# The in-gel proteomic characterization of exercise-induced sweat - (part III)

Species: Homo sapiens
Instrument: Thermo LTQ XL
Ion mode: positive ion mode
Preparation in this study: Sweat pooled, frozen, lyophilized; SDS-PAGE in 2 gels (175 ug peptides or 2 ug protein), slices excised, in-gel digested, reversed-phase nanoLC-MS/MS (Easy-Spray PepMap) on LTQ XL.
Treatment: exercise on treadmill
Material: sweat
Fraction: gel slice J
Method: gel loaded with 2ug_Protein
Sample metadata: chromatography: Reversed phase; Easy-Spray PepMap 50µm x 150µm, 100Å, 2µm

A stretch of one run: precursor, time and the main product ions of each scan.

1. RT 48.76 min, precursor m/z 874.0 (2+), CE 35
636.4:436
674.2:443
723.5:293
732.5:472
733.3:279
747.3:262
759.3:281
765.5:656
768.1:977
768.8:471
855.9:313
893.6:393
1006.6:759
1111.7:321
1135.7:488
1136.7:262
1236.7:999
1237.8:488
1347.6:451
1364.7:507
1365.8:360
1501.9:301

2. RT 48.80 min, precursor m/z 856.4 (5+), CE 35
440.3:66
571.4:132
678.0:227
678.6:70
684.6:104
716.5:61
772.7:155
783.6:138
807.3:87
810.9:644
814.5:168
820.5:62
833.9:122
841.7:77
910.5:270
912.8:71
938.2:173
942.5:464
970.4:192
974.9:999
992.7:765
1017.9:354

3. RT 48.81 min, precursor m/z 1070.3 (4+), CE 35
571.5:107
669.5:129
684.5:134
783.6:172
882.6:89
998.7:95
1016.1:72
1017.0:90
1017.9:76
1025.8:227
1026.7:144
1041.6:264
1042.3:999
1051.8:181
1052.7:187
1166.1:94
1213.2:83
1256.5:74
1299.2:190
1322.7:99
1368.2:96
1369.0:167

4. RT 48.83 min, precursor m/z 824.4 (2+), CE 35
636.4:378
643.5:179
648.4:215
674.2:751
683.0:174
723.7:267
732.6:999
733.2:288
747.5:230
755.6:166
765.5:793
768.1:170
806.7:265
893.5:814
975.7:474
1006.7:801
1007.7:184
1012.6:233
1135.7:615
1236.8:776
1402.7:424
1501.8:262

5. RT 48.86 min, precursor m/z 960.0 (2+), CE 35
456.3:275
555.5:284
636.4:438
765.5:792
767.9:324
824.5:548
893.7:559
938.1:338
938.8:288
945.1:462
1006.6:594
1026.6:386
1135.8:468
1218.7:271
1236.8:999
1283.9:330
1346.9:417
1347.8:520
1364.7:856
1463.8:674
1534.9:443
1673.8:288

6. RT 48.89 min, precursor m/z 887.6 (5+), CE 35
440.3:107
571.4:249
678.0:255
684.5:351
772.9:126
783.5:334
784.5:110
854.6:224
965.1:999
1029.9:193
1030.7:276
1053.4:118
1130.7:127
1136.5:524
1137.3:114
1138.9:249
1179.9:140
1185.7:396
1203.0:349
1203.9:143
1218.5:266
1251.5:133

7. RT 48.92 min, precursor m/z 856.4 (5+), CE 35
571.5:117
678.1:315
684.4:123
716.4:61
772.8:151
783.6:108
807.3:70
809.5:63
810.9:620
814.7:139
834.0:159
910.1:97
910.7:182
912.1:87
913.1:65
938.2:189
942.5:374
970.2:137
974.9:999
992.6:749
1013.2:92
1017.8:391

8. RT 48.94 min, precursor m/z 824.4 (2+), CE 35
636.6:485
674.3:610
683.1:281
732.6:999
737.7:207
747.5:259
765.4:736
768.3:352
806.8:207
893.0:219
893.7:594
975.4:269
976.1:245
980.0:295
1006.6:766
1007.8:212
1012.7:263
1135.7:498
1236.8:901
1237.8:263
1402.8:378
1501.9:241

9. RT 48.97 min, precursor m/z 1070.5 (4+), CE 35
571.4:67
669.5:216
670.5:73
684.5:58
783.6:84
954.7:49
980.8:51
997.7:103
998.7:122
1018.0:50
1024.9:63
1025.7:368
1026.7:186
1041.8:999
1042.8:328
1051.7:329
1052.7:251
1053.7:57
1299.3:89
1322.9:56
1368.3:54
1369.1:64

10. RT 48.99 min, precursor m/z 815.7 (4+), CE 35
697.9:153
698.7:61
712.1:291
712.8:71
754.7:235
761.5:129
765.9:63
783.3:339
792.3:695
839.7:200
848.7:304
860.2:99
877.3:999
878.2:67
893.2:124
916.8:169
940.6:149
969.3:63
978.3:163
1020.4:61
1021.1:284
1059.4:61

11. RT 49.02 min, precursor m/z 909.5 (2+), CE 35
674.4:114
732.5:111
742.4:115
760.4:286
761.4:255
765.4:157
768.1:181
778.3:153
824.8:183
890.5:121
893.6:196
1006.7:200
1037.7:629
1038.7:999
1039.7:320
1135.6:164
1151.8:118
1236.8:314
1325.8:175
1347.9:101
1364.8:246
1463.9:115

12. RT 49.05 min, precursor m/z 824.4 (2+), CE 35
636.4:446
648.4:268
674.3:951
683.0:269
723.8:373
732.7:999
737.5:245
747.5:290
765.5:893
893.5:708
975.3:257
976.0:232
980.1:264
1006.7:819
1012.7:234
1135.7:496
1136.8:227
1236.8:781
1237.9:268
1402.7:365
1403.8:233
1501.9:370

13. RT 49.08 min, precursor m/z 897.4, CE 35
669.5:342
798.5:999
869.6:301
879.6:33
880.6:37

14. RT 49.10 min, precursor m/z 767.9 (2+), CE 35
511.4:252
619.0:286
624.5:219
636.5:539
642.4:178
648.3:179
665.5:253
673.9:793
674.7:826
682.9:430
747.4:409
749.7:376
750.7:263
759.0:249
893.5:879
899.6:249
1006.7:999
1135.7:381
1190.7:262
1236.7:660
1289.7:439
1388.8:402

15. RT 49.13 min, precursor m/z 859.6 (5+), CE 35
683.3:181
780.5:131
781.3:75
783.4:86
799.5:82
813.2:80
814.1:536
817.7:169
837.0:195
843.9:100
914.3:264
917.4:98
942.2:181
945.9:117
946.6:306
974.3:206
978.7:999
980.7:73
996.2:285
996.8:280
1021.8:331
1024.5:76

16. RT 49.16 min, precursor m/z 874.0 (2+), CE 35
636.5:587
674.0:264
674.6:334
723.5:359
732.8:923
765.6:819
768.0:824
768.7:601
824.9:270
836.6:272
856.5:302
865.2:286
893.6:572
1006.6:685
1111.8:276
1135.7:480
1236.7:999
1237.7:550
1347.8:324
1364.9:518
1365.9:323
1501.9:353

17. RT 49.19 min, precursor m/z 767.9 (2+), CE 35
618.9:195
624.4:215
636.4:364
648.3:222
665.4:268
673.9:331
674.5:999
683.1:473
747.4:400
749.4:200
750.4:219
759.0:425
893.5:743
899.7:233
1006.6:770
1007.6:210
1135.7:271
1190.6:193
1236.8:424
1237.8:179
1289.8:339
1388.8:371

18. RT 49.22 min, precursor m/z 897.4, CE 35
669.4:359
798.5:999
869.6:370
879.7:34

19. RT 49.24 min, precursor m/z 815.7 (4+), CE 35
698.0:140
698.7:70
712.2:345
718.1:69
754.7:210
761.6:143
782.5:81
783.3:268
792.3:659
839.7:201
848.8:250
860.1:99
877.4:999
893.1:122
916.8:185
919.8:96
931.2:67
940.6:167
978.3:153
1001.8:56
1002.8:58
1021.0:361

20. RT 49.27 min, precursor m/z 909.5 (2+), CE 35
674.3:102
760.4:224
761.5:254
765.4:158
768.4:100
778.4:106
779.4:114
824.7:201
890.8:101
891.8:103
893.6:166
1006.7:168
1037.7:549
1038.7:999
1039.7:283
1135.6:156
1182.9:107
1236.8:249
1325.7:135
1347.9:125
1364.8:192
1463.9:109

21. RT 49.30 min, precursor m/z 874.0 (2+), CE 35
636.4:551
674.0:234
674.7:357
723.7:326
732.7:793
765.4:759
768.1:999
768.7:295
824.8:315
855.9:268
893.5:371
1006.7:690
1007.7:322
1111.7:343
1135.7:515
1236.7:935
1237.8:558
1347.8:322
1364.8:593
1365.9:333
1501.8:376
1502.8:247

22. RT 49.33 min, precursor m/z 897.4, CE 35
669.5:334
798.5:999
869.6:349
879.5:36
880.6:38

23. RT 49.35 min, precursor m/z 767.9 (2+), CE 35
511.3:260
618.9:221
624.3:234
636.5:629
648.3:209
665.3:412
674.0:923
674.6:999
683.1:505
747.4:317
749.5:330
750.7:278
759.0:489
893.6:849
899.6:225
1006.7:972
1059.6:218
1135.7:397
1190.7:227
1236.7:657
1289.7:470
1388.8:411

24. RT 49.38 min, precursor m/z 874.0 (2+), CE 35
636.5:260
674.2:325
732.4:314
747.5:278
759.0:176
765.5:610
768.0:618
768.7:236
829.3:184
855.6:247
856.5:216
893.5:300
1006.6:521
1111.7:216
1135.7:496
1236.7:999
1237.9:269
1346.7:268
1347.8:291
1364.8:483
1501.8:279
1600.9:234

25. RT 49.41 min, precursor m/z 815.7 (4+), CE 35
633.5:77
698.2:133
712.2:294
718.0:74
754.5:187
761.5:113
783.3:349
792.2:626
839.7:264
848.6:258
860.0:94
877.2:999
893.1:74
916.9:128
940.5:139
968.9:121
969.8:84
978.1:111
1002.5:71
1020.8:339
1059.2:82
1060.2:75

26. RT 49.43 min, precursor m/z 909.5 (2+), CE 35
665.5:91
674.4:95
760.5:236
761.5:225
765.4:178
768.1:126
778.4:136
779.5:106
824.8:218
891.4:111
893.6:170
1006.7:161
1037.6:493
1038.6:999
1039.7:290
1135.7:151
1236.7:284
1237.8:101
1325.9:124
1347.8:108
1364.8:167
1463.9:98

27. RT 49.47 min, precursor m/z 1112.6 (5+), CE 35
932.7:235
951.4:310
953.4:265
959.1:590
1045.7:320
1053.4:658
1171.4:498
1172.0:292
1196.3:548
1197.0:349
1201.7:829
1202.8:260
1220.7:279
1224.9:999
1225.5:555
1253.7:439
1258.9:237
1282.0:614
1334.7:260
1343.7:367
1437.6:399
1438.4:289

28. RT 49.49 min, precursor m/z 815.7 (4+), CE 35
698.1:281
712.3:419
718.0:126
754.5:257
761.4:120
774.2:105
783.0:397
783.7:115
792.2:894
839.6:279
848.6:354
860.1:137
877.1:999
877.7:239
893.0:130
916.8:199
919.8:160
940.5:261
978.3:198
1002.0:120
1020.8:474
1059.3:108

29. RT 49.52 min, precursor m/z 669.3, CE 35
326.4:78
327.3:95
343.2:323
457.3:38
458.4:61
466.3:223
478.4:44
553.3:53
554.3:156
571.5:163
581.4:46
597.5:999
610.4:56
624.3:98
625.4:40
627.5:54
634.5:85
635.5:49
639.5:84
641.4:161
651.5:153
652.4:357

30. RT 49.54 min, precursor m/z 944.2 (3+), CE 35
584.9:92
669.7:126
677.0:134
779.5:150
797.6:270
923.5:999
1069.7:99
1081.5:106
1082.4:160
1091.0:164
1126.0:82
1168.7:142
1243.6:72
1244.5:86
1245.5:88
1252.8:73
1281.9:109
1293.3:85
1343.4:84
1352.9:136
1452.0:161
1453.0:76

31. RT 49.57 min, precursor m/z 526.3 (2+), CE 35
327.3:170
343.2:635
413.1:142
414.3:527
456.3:222
466.5:144
468.0:207
476.8:370
481.7:204
490.7:344
497.4:599
498.3:166
503.6:194
507.5:544
508.4:461
509.4:480
512.4:440
517.4:999
555.3:252
638.4:209
869.6:162
952.6:677

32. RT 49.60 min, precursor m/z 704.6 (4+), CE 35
449.4:175
526.5:382
535.5:405
575.9:147
584.9:415
641.3:485
642.0:191
667.8:148
676.9:521
677.7:210
683.0:153
732.4:722
733.1:365
768.0:879
768.7:457
824.7:999
857.7:323
874.3:871
890.7:444
897.3:165
909.8:378
960.3:522

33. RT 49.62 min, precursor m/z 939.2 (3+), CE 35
526.5:388
584.8:399
641.7:314
669.6:440
765.5:496
893.6:430
1006.7:332
1069.7:387
1074.2:440
1075.0:443
1091.0:548
1135.8:374
1168.7:651
1169.8:319
1236.7:999
1237.8:842
1281.9:474
1335.7:316
1352.8:548
1364.8:321
1451.9:721
1453.0:365

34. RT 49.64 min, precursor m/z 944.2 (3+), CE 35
535.6:85
585.1:118
641.5:60
669.5:176
676.9:85
779.6:119
797.7:232
917.6:64
923.5:999
926.4:59
1069.7:89
1082.2:149
1091.1:105
1168.7:151
1169.7:80
1244.5:84
1250.7:66
1252.0:56
1282.0:80
1352.8:127
1451.9:121
1453.1:75

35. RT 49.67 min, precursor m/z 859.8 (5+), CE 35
683.4:244
684.4:232
780.5:193
781.3:137
783.7:136
813.3:121
814.2:762
817.8:303
837.4:228
847.4:144
914.7:385
942.5:263
946.2:395
947.0:435
974.6:267
978.4:698
979.2:999
996.1:356
996.9:656
1017.7:172
1021.4:222
1022.2:521

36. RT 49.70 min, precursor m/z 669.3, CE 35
326.3:39
327.3:153
343.3:315
394.2:45
458.5:41
466.3:196
553.4:53
554.4:137
571.4:206
597.4:999
610.6:39
624.4:88
625.6:39
627.5:43
634.5:73
635.5:65
639.4:79
641.5:122
647.3:38
650.9:46
651.7:147
652.5:309

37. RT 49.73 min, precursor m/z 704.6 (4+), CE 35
449.6:228
499.9:213
526.4:273
535.5:372
576.1:240
584.9:354
585.5:184
619.1:167
640.6:176
641.7:563
677.0:380
677.6:177
732.7:960
768.1:899
768.8:360
824.8:999
857.7:222
874.3:807
890.7:437
897.6:165
909.9:389
960.4:525

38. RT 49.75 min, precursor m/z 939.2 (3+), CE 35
585.1:471
669.5:584
677.2:326
765.4:404
893.7:340
1006.7:370
1069.7:328
1074.2:343
1074.9:414
1091.0:419
1135.7:314
1168.7:627
1169.8:340
1236.8:999
1238.1:592
1281.9:399
1286.3:380
1336.2:325
1352.9:441
1364.8:309
1451.9:590
1452.9:364

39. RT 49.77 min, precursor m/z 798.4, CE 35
343.3:33
669.5:999
753.4:45
770.5:278
779.9:32
780.7:98
781.6:96

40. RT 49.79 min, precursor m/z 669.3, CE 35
326.2:51
327.2:137
343.3:328
441.3:46
458.3:42
466.3:174
483.4:41
553.4:53
554.4:152
571.4:199
597.5:999
610.4:38
624.4:81
625.4:48
627.5:63
634.4:68
635.4:56
639.5:95
641.5:128
650.8:57
651.6:149
652.4:302

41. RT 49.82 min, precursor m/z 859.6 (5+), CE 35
682.9:187
683.8:450
780.8:218
783.6:151
814.0:769
814.7:516
818.3:155
837.4:274
914.1:214
915.0:414
942.0:168
942.8:235
946.4:421
947.2:449
974.2:191
975.0:210
978.6:872
979.3:999
996.2:463
997.0:857
1021.8:482
1022.7:225

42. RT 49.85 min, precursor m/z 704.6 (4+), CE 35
449.3:130
499.9:113
526.3:215
535.3:245
568.4:105
576.0:181
585.0:489
618.9:137
632.6:126
641.6:423
677.1:533
683.0:124
732.7:855
768.2:999
824.8:926
857.7:197
874.1:474
874.7:260
890.7:398
897.5:128
909.6:165
960.3:380

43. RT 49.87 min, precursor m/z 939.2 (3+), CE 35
584.9:420
669.5:662
677.0:311
765.5:447
893.7:376
1006.7:407
1069.8:407
1074.6:693
1090.7:288
1091.5:383
1125.5:436
1168.8:669
1169.8:332
1236.7:999
1237.7:729
1281.9:445
1335.6:441
1347.8:293
1352.9:560
1353.9:312
1452.0:671
1453.0:407

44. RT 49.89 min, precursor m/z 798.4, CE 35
343.3:39
651.5:30
669.5:999
753.6:38
770.5:260
780.4:112
781.5:121

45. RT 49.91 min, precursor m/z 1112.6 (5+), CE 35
836.8:391
932.6:402
951.4:424
952.9:326
959.3:828
1045.8:435
1053.3:582
1171.4:453
1196.6:726
1201.6:999
1220.8:446
1224.9:832
1225.5:802
1251.6:340
1253.4:718
1259.5:319
1281.7:346
1282.4:385
1335.0:339
1343.3:418
1344.1:598
1438.2:576

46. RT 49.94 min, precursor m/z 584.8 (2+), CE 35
343.2:391
456.3:196
483.4:616
484.4:171
513.4:203
517.3:378
526.3:999
535.3:996
549.3:180
555.3:256
565.8:178
566.5:850
567.3:463
570.9:289
575.9:443
614.5:631
713.6:324
769.6:483
826.4:239
842.6:173
957.7:230
1051.6:354

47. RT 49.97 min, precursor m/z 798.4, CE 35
343.2:33
597.6:35
669.4:999
753.6:31
770.5:237
780.5:107
781.5:116

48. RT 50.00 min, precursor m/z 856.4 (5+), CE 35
571.4:189
678.1:418
684.5:200
772.8:214
777.4:95
783.5:140
810.9:692
814.1:101
814.7:164
834.0:232
838.9:98
841.6:142
910.5:366
912.4:112
938.1:193
942.5:584
970.3:185
974.7:999
975.4:287
992.6:869
1017.6:290
1018.2:257

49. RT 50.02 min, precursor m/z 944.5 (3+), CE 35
535.4:68
585.1:100
641.4:72
669.4:184
779.5:112
797.6:269
917.5:73
923.6:999
1069.7:109
1081.8:76
1082.5:118
1090.7:92
1091.3:137
1168.7:154
1169.7:70
1244.5:67
1245.4:82
1251.0:73
1281.9:116
1352.8:132
1451.9:135
1452.9:82

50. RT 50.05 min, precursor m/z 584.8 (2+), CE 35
343.3:444
442.4:207
456.3:213
483.4:634
513.3:260
517.3:410
526.3:965
535.4:761
549.3:197
555.3:258
562.1:170
566.6:999
567.5:226
570.9:408
576.1:416
614.5:599
713.5:244
769.3:523
826.5:214
957.7:212
1051.6:344
1069.5:236

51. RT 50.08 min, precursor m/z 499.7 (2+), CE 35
201.1:98
312.1:245
327.0:141
343.2:307
444.3:344
449.4:89
456.2:152
480.6:138
481.8:539
482.6:260
483.4:101
485.8:118
491.1:999
491.9:102
543.4:104
669.5:450
670.6:114
672.6:176
787.6:332
798.5:662
799.6:149
901.6:116

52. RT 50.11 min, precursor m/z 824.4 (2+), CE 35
624.5:162
636.4:359
648.5:170
665.7:168
674.0:357
674.7:580
683.2:251
723.6:174
732.6:999
765.5:594
768.5:180
893.6:617
1006.7:734
1007.8:173
1012.6:266
1135.7:429
1236.8:625
1237.9:183
1303.7:167
1402.8:351
1501.7:270
1502.8:173

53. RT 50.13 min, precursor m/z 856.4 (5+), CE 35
571.4:124
677.7:186
678.3:156
684.5:133
716.5:106
772.5:88
773.3:89
783.7:105
810.9:568
814.6:216
834.0:156
841.7:72
910.4:345
912.6:104
938.4:149
942.0:77
942.6:404
970.3:164
974.8:999
992.5:799
1017.3:69
1017.9:352

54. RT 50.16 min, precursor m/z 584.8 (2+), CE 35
327.1:209
343.2:379
442.4:164
483.3:738
513.4:245
517.4:282
526.3:999
527.1:171
535.3:815
549.3:231
555.3:196
566.4:936
567.2:523
571.0:324
576.0:540
614.5:618
713.5:269
769.2:481
826.4:314
957.6:258
1051.6:318
1069.5:183

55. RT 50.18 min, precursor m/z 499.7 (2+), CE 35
212.1:147
312.2:301
327.2:157
343.2:312
399.6:128
441.2:118
444.3:349
450.2:102
456.3:169
481.2:263
482.2:633
483.2:135
485.8:197
491.1:999
543.5:232
555.4:151
669.4:618
670.4:152
672.5:164
787.5:280
798.5:639
799.5:182

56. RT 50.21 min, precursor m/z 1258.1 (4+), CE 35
657.4:379
1110.8:555
1143.9:252
1152.9:256
1180.5:300
1185.1:822
1209.3:249
1213.8:261
1231.4:356
1238.8:292
1239.6:813
1240.7:425
1298.7:251
1403.9:369
1440.9:395
1458.2:999
1579.2:549
1580.0:389
1777.7:309
1786.0:401
1858.5:986
1887.3:248

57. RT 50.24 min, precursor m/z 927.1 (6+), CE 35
758.6:496
780.3:450
827.5:514
858.6:420
882.3:638
903.9:674
911.3:332
957.7:340
972.9:420
1008.9:340
1037.7:586
1129.8:578
1138.5:447
1144.5:542
1154.7:400
1157.9:384
1182.1:334
1192.5:570
1196.9:505
1198.5:360
1201.4:999
1296.8:380

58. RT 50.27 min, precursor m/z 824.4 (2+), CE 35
636.4:479
648.3:263
674.5:858
683.2:349
723.7:338
732.5:999
733.2:240
765.4:950
768.2:321
893.6:681
1006.8:905
1012.7:271
1135.7:613
1136.8:237
1218.8:241
1236.8:913
1237.8:262
1364.8:243
1402.9:404
1403.8:254
1501.9:337
1503.0:230

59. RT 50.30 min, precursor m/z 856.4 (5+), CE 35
571.4:129
677.9:246
684.5:122
716.6:84
772.5:89
773.3:96
783.6:107
810.9:639
814.4:214
820.6:79
834.0:135
838.6:81
910.5:343
912.7:123
938.2:180
942.6:418
970.3:164
974.8:999
992.6:715
1013.5:83
1017.9:418
1048.9:80

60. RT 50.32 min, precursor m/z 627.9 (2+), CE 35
247.2:354
375.3:562
463.9:322
505.1:228
511.9:468
513.2:420
533.0:191
547.4:196
567.9:242
584.5:310
595.1:382
601.1:189
609.2:999
610.2:553
619.1:542
730.5:295
767.4:188
862.6:357
880.4:433
944.6:599
1008.4:839
1107.7:653

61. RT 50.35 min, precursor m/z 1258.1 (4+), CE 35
657.2:209
1009.6:107
1109.8:125
1110.8:194
1185.1:401
1201.9:103
1239.8:181
1307.1:150
1360.9:106
1361.6:175
1458.3:526
1482.8:142
1514.3:392
1580.1:474
1580.9:100
1619.0:119
1704.5:169
1705.1:162
1777.7:554
1785.7:135
1858.7:999
1960.3:154

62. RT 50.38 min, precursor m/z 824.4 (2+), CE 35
636.4:539
648.3:283
674.1:430
674.8:797
723.8:335
732.6:880
733.2:799
747.3:287
765.5:999
766.6:292
768.0:403
807.5:303
893.7:723
894.6:305
1006.7:767
1007.7:415
1135.7:555
1136.7:416
1236.8:869
1237.8:498
1402.9:619
1501.9:451

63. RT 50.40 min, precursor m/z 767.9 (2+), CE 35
511.3:121
619.1:229
624.4:132
636.5:300
665.0:104
665.7:147
674.2:999
683.1:320
732.5:120
747.4:197
749.4:206
750.5:160
759.1:201
893.6:421
899.6:143
1006.7:580
1007.7:134
1059.5:104
1135.7:180
1236.7:350
1289.8:278
1388.7:228
